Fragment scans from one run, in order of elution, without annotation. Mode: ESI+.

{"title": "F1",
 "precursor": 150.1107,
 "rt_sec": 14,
 "peaks": [[88.0715,1],[89.0040,1],[100.0232,1],[103.0251,1],[103.0587,1],[104.0034,1],[110.0085,3],[113.0151,1],[114.0886,1],[118.0169,1],[119.0136,3],[128.0211,7],[129.0185,1],[132.0992,14],[133.1075,1],[134.0539,1],[137.0249,12],[140.0010,1],[140.0320,1],[146.0298,3],[148.0064,1],[148.0540,1],[150.1111,100]]}

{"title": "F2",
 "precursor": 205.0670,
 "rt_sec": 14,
 "peaks": [[80.0406,1],[84.0463,1],[85.0243,6],[94.0329,1],[104.0343,2],[112.0853,1],[114.0119,1],[114.9768,1],[127.0525,3],[129.0932,1],[130.0490,3],[140.0252,2],[142.0497,1],[143.0167,1],[144.1062,2],[144.9947,1],[146.0455,1],[149.0321,1],[156.0730,2],[159.0333,1],[161.0356,2],[162.9863,2],[166.0746,1],[167.0273,2],[169.0630,1],[172.1150,1],[176.0487,1],[183.0493,2],[186.1062,2],[187.1092,2],[188.0536,1],[188.0927,1],[201.0623,4],[202.0459,1],[203.0493,12],[205.0675,100]]}

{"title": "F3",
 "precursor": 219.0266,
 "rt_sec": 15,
 "peaks": [[86.0880,3],[90.0510,12],[97.0284,3],[116.9857,4],[118.9403,4],[127.0805,4],[129.0987,4],[130.0452,5],[138.0509,2],[142.0827,3],[147.0778,3],[148.0485,3],[149.0138,3],[155.0794,3],[156.0352,3],[156.0532,5],[158.0422,4],[161.0259,6],[162.0412,2],[171.0053,2],[173.0651,3],[174.1051,7],[175.1177,5],[182.0354,8],[183.0436,5],[188.0525,4],[190.0416,4],[191.0392,10],[200.0383,17],[201.1324,5],[202.0811,9],[202.1079,3],[202.1308,3],[203.1027,3],[208.0339,3],[219.0254,100]]}

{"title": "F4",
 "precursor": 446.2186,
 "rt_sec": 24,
 "peaks": [[86.0917,16],[132.0987,100],[133.1035,11],[149.0590,6]]}

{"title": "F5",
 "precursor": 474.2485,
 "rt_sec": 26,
 "peaks": [[86.0945,22],[132.1002,100],[133.1034,9],[160.0689,4],[163.0736,40],[262.1173,5],[302.1323,5],[338.1064,5],[339.0457,6],[364.9814,4],[386.0130,7]]}

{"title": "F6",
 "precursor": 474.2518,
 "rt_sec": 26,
 "peaks": [[86.0921,13],[132.0991,100],[163.0734,28]]}

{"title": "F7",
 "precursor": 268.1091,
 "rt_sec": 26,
 "peaks": [[94.0349,7],[99.0510,10],[105.0299,7],[111.0636,6],[116.9817,8],[131.0779,9],[131.9677,7],[132.1004,6],[133.0446,9],[136.0602,100],[136.9035,7],[137.0408,17],[157.0151,6],[164.1066,7],[186.0574,8],[189.0712,13],[204.9956,7],[207.0829,8],[215.0206,10],[223.1037,12],[224.0992,7],[226.1284,13],[245.0522,15],[249.1468,6],[250.0936,7],[251.1008,6],[251.1224,8],[252.0869,8],[268.1084,54]]}

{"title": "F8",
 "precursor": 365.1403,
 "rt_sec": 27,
 "peaks": [[132.1000,7],[133.0971,2],[147.0740,2],[151.0347,2],[156.0780,3],[163.9924,2],[182.0785,2],[183.0586,2],[185.0423,6],[189.0346,3],[212.1048,2],[215.0723,2],[215.1024,3],[228.9856,4],[233.0449,4],[235.0897,2],[243.0410,3],[243.0945,4],[259.9847,2],[264.9909,2],[265.0284,2],[269.0244,2],[276.0160,2],[277.0231,2],[286.0769,2],[301.0016,2],[306.0190,2],[319.1735,3],[322.9090,2],[332.0798,3],[338.0628,2],[344.8994,3],[345.1056,2],[349.1973,2],[363.0898,2],[365.1373,100]]}

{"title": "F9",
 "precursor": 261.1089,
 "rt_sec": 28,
 "peaks": [[86.0912,25],[99.0404,7],[106.0452,6],[117.0619,6],[118.0833,5],[123.0375,6],[127.0362,8],[134.0406,15],[136.0740,6],[145.0927,6],[147.9453,5],[148.0555,10],[151.0383,6],[163.0643,13],[169.0323,6],[175.0431,11],[177.0392,8],[181.0910,6],[182.0000,6],[188.9851,9],[191.0479,8],[216.1307,6],[227.1777,9],[235.0459,6],[236.9503,5],[237.0224,9],[242.0884,5],[243.1334,6],[245.9185,6],[261.1079,100]]}

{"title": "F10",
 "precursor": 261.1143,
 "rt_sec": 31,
 "peaks": [[86.0907,100],[90.9433,34],[99.0737,33],[109.0247,31],[119.0552,66],[126.0716,37],[132.0967,42],[133.0577,33],[134.0459,42],[137.0442,45],[139.0327,39],[143.9875,33],[155.0017,25],[165.0592,28],[172.9939,47],[182.0453,27],[185.0797,39],[191.0167,34],[191.0762,50],[200.0781,36],[203.0907,44],[208.0538,56],[218.9912,36],[219.0147,30],[233.9922,33],[241.9678,44],[244.0176,25],[244.1466,33],[245.1069,28]]}

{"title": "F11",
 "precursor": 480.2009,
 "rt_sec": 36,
 "peaks": [[120.0775,19],[127.0380,4],[149.0582,8],[157.0491,6],[166.0844,100],[167.0881,4],[237.0079,4],[283.0892,4],[333.9442,6],[335.1034,4],[337.1013,19],[338.1408,4],[357.0551,4]]}

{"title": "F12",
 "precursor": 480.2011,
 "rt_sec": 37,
 "peaks": [[120.0784,13],[162.9837,4],[166.0852,100],[167.0896,14],[181.0484,6],[261.0441,5],[337.1070,9],[340.9309,4],[343.0636,4],[389.0258,5],[391.0670,5]]}

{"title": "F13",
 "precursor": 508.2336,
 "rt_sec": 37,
 "peaks": [[120.0554,4],[120.0806,17],[163.0765,9],[164.0820,8],[166.0848,100],[167.0893,8],[180.0239,4],[187.0325,6],[237.1095,5],[270.9814,6],[290.0681,5],[337.1063,35],[351.0521,5],[365.1311,9],[380.9874,6],[395.1393,5],[399.0734,5],[459.8232,5],[472.1191,4]]}

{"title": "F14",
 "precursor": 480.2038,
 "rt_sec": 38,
 "peaks": [[120.0777,26],[166.0858,100],[167.0876,15],[283.0800,4]]}

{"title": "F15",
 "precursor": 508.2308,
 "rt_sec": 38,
 "peaks": [[118.0857,10],[120.0785,22],[163.0730,19],[166.0847,100],[167.0869,17],[181.0535,8],[191.0815,10],[229.0410,8],[241.1021,16],[247.1262,7],[271.0503,7],[285.0602,7],[288.0530,7],[302.0110,10],[307.1873,8],[308.0180,11],[311.0657,6],[316.9603,9],[323.1722,5],[335.0808,7],[337.1074,32],[338.1077,19],[348.1906,8],[365.1108,8],[365.1404,9],[366.0854,7],[396.8293,11],[412.0439,7],[450.1516,8],[468.8185,5],[486.8560,5]]}

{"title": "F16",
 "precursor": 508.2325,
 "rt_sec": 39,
 "peaks": [[105.0316,8],[120.0790,30],[121.0817,9],[149.0585,9],[163.0788,15],[166.0860,100],[167.0921,5],[176.9789,12],[193.1216,8],[197.0609,6],[236.1269,8],[249.0624,8],[250.1086,6],[262.1147,7],[268.7748,5],[268.8932,5],[274.0116,6],[283.0947,6],[302.0605,6],[312.9500,8],[326.9634,7],[333.0838,8],[337.1068,12],[344.8384,5],[346.0948,7],[356.0479,11],[365.1323,6],[366.0124,7],[366.1124,5],[376.9481,7],[394.1127,6],[398.1189,6],[403.2146,8],[429.0476,9],[506.1440,7],[508.2341,7]]}

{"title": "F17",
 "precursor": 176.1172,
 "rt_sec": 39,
 "peaks": [[85.0249,9],[87.0510,6],[95.0552,7],[102.9647,7],[111.0733,13],[113.0679,8],[115.0696,6],[125.0187,8],[125.0616,5],[128.9962,7],[129.0525,5],[131.0321,8],[132.0804,18],[149.0106,7],[154.9380,9],[157.0850,13],[159.0801,10],[163.9718,7],[165.0110,11],[176.1173,100]]}

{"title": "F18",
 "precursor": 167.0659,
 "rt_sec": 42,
 "peaks": [[120.0779,100],[121.0806,14],[149.0568,4],[167.0689,7]]}

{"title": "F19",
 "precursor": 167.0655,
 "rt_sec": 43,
 "peaks": [[120.0777,100],[121.0809,10],[167.0676,25]]}

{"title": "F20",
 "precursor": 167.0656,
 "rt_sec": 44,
 "peaks": [[84.9572,5],[120.0776,100],[121.0810,16],[139.0492,4],[167.0660,76]]}

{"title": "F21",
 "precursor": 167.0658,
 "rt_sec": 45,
 "peaks": [[84.9540,7],[103.0511,5],[120.0756,55],[121.0814,6],[131.0493,6],[139.0314,5],[139.1227,7],[141.0456,5],[143.9928,5],[150.9691,6],[162.0048,6],[163.0324,6],[164.9958,13],[167.0665,100]]}

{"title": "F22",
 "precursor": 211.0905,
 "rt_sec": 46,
 "peaks": [[105.0318,40],[123.0797,9],[124.0470,7],[127.0287,12],[129.9345,6],[131.0698,5],[133.9563,6],[135.1221,8],[140.9993,9],[146.0578,7],[149.0569,100],[150.0640,15],[160.1751,8],[164.1012,8],[179.0006,6],[191.0400,7],[192.0602,5],[192.0834,5],[195.0672,7],[209.0441,6],[211.0941,12]]}

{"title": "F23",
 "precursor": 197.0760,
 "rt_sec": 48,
 "peaks": [[91.0493,5],[127.9642,6],[133.0246,6],[134.9955,7],[144.9122,8],[145.9568,9],[151.0712,8],[154.0769,7],[155.0670,9],[156.1032,9],[167.0295,8],[172.9534,9],[174.9685,5],[179.0708,7],[181.0847,7],[185.9701,6],[186.0635,8],[192.0132,8],[197.0776,100]]}

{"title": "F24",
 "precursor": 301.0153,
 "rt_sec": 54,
 "peaks": [[85.0327,5],[90.0515,6],[106.0499,5],[123.0422,4],[123.0736,5],[135.1137,4],[137.0246,4],[157.0498,4],[157.0829,15],[159.1026,6],[163.0409,5],[165.0269,5],[170.0738,7],[171.0369,4],[183.0276,5],[185.0819,19],[186.0897,15],[187.0893,4],[195.0388,6],[204.0383,9],[207.0633,6],[219.0602,5],[221.0582,100],[222.0601,15],[222.9306,5],[223.0557,30],[223.2314,7],[236.0138,4],[237.0105,5],[271.0524,7],[272.0408,6],[272.9814,5],[281.1545,5],[284.0338,5],[299.1223,7],[301.0136,15]]}

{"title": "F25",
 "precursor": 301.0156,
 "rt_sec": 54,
 "peaks": [[157.0816,9],[186.0836,9],[187.0824,6],[221.0594,100],[222.0589,10],[223.0532,15],[301.0164,23]]}

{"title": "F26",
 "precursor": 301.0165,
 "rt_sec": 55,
 "peaks": [[151.1434,5],[157.0828,6],[179.0441,5],[184.0704,4],[186.0872,21],[212.0354,4],[221.0143,7],[221.0579,100],[222.0546,20],[223.0554,23],[240.1059,5],[264.1227,4],[299.1116,14],[299.1553,5],[301.0124,19]]}

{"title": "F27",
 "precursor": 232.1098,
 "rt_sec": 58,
 "peaks": [[103.0397,77],[110.0690,30],[125.0587,48],[152.0665,41],[154.8814,55],[155.0641,39],[166.0578,55],[169.0156,57],[169.1534,41],[170.0562,41],[171.0929,37],[174.0554,68],[179.0054,57],[186.0322,46],[187.0273,46],[188.1217,100],[190.9572,39],[193.9255,45],[205.0401,55],[207.0582,39],[211.9111,32],[213.0742,37],[213.1121,39],[215.0918,39],[215.1265,64],[220.0188,34]]}

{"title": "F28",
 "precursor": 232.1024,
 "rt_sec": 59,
 "peaks": [[85.0587,23],[86.0925,24],[95.0396,19],[105.0306,42],[119.0900,20],[120.0754,14],[126.9464,15],[132.0947,19],[139.0317,15],[142.0829,24],[149.9514,20],[171.0871,18],[173.0806,41],[187.0040,20],[187.0832,25],[187.1647,20],[188.1136,100],[191.9768,31],[201.0630,16],[218.0749,17],[221.0592,17]]}

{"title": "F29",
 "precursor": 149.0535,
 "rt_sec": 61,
 "peaks": [[102.0535,4],[105.0315,19],[121.1005,2],[127.0004,6],[130.0440,3],[149.0571,100]]}

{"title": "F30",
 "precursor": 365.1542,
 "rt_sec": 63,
 "peaks": [[87.0395,19],[127.0708,16],[156.0491,21],[190.0970,21],[197.0378,18],[203.0514,18],[206.0499,21],[207.0652,21],[209.0735,18],[221.0685,21],[231.0658,19],[233.0799,100],[237.0614,38],[244.0886,21],[245.0385,23],[249.0329,19],[265.9947,29],[267.0172,25],[284.0687,22],[289.0226,15],[292.8560,23],[294.9978,29],[304.0214,19],[335.9112,21],[347.0889,15],[348.1110,19],[349.1007,16],[352.9526,29],[359.0566,29],[363.1729,20]]}

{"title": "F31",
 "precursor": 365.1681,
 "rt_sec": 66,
 "peaks": [[93.0654,16],[121.0733,22],[143.0427,22],[145.1001,25],[145.9626,19],[157.0817,23],[179.0046,23],[199.0944,19],[203.1011,17],[214.0788,22],[221.0582,22],[224.0898,20],[233.0795,100],[237.0593,21],[238.0742,25],[247.0207,19],[257.0788,21],[260.0465,21],[261.1070,21],[268.1609,16],[279.9511,32],[287.1125,15],[303.1046,25],[317.0458,17],[322.9862,18],[333.1444,16],[347.1189,17],[363.1740,19]]}

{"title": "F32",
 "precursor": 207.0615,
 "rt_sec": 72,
 "peaks": [[81.0273,5],[105.0306,9],[107.0828,5],[111.0790,12],[132.9733,5],[137.0111,5],[146.0491,5],[149.0973,6],[162.0916,14],[178.0542,6],[179.9995,7],[184.9576,6],[185.0119,6],[207.0631,100]]}

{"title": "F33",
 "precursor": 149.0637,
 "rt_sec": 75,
 "peaks": [[97.9570,15],[105.0306,100],[105.9635,8],[106.0328,13],[115.0033,16],[119.0047,8],[126.0442,11],[126.9979,10],[129.9487,11],[134.0443,13]]}

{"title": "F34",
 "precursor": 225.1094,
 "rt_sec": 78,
 "peaks": [[105.0297,13],[106.9386,6],[109.0953,5],[113.0171,8],[119.9391,6],[121.0786,7],[123.0558,7],[137.0564,5],[144.0737,7],[156.0623,8],[159.9656,7],[165.0253,11],[165.0521,7],[167.0607,9],[167.0914,9],[168.0901,7],[175.1491,7],[183.0613,7],[190.9334,8],[203.9442,7],[205.0376,7],[207.1407,8],[207.9897,6],[209.1281,7],[214.0116,9],[221.0298,7],[225.1095,100]]}

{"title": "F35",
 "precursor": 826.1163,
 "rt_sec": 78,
 "peaks": [[188.0712,11],[205.0962,15],[540.0148,5],[622.0290,100],[623.0303,20]]}

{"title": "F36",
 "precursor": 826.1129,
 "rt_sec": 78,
 "peaks": [[188.0705,13],[205.0964,24],[622.0293,100],[623.0358,14]]}

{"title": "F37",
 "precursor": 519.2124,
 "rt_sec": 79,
 "peaks": [[144.0713,4],[146.0604,6],[149.0586,4],[188.0659,49],[189.0779,5],[205.0957,100],[206.0967,5],[269.0688,4],[319.0730,4],[337.1006,17],[338.1037,8],[365.1375,4],[414.0179,4]]}

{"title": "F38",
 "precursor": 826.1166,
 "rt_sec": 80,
 "peaks": [[188.0681,7],[205.0952,21],[622.0290,100],[623.0378,14]]}

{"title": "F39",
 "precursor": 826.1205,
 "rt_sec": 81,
 "peaks": [[188.0699,15],[205.0973,33],[622.0266,100],[623.0330,20]]}

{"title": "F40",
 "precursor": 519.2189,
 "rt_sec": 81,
 "peaks": [[132.0778,11],[146.0537,11],[163.0749,10],[187.0049,8],[188.0697,100],[188.9884,10],[189.0729,7],[204.9045,5],[205.0980,79],[206.1005,12],[233.0751,7],[246.9849,6],[252.9977,6],[261.1153,6],[261.9695,13],[292.0304,7],[302.0993,6],[313.0272,7],[322.8459,5],[337.1056,49],[339.0231,7],[367.0129,7],[385.1212,5],[389.0246,7],[397.2075,7],[401.2238,12],[415.4346,8],[425.1736,7],[483.8013,6],[516.2056,8]]}

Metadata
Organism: Homo sapiens
Instrument: maXis
Study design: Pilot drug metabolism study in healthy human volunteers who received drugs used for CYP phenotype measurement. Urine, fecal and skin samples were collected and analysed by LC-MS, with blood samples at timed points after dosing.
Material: skin
Clinical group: healthy
Project: DrugMetabolism
Tags: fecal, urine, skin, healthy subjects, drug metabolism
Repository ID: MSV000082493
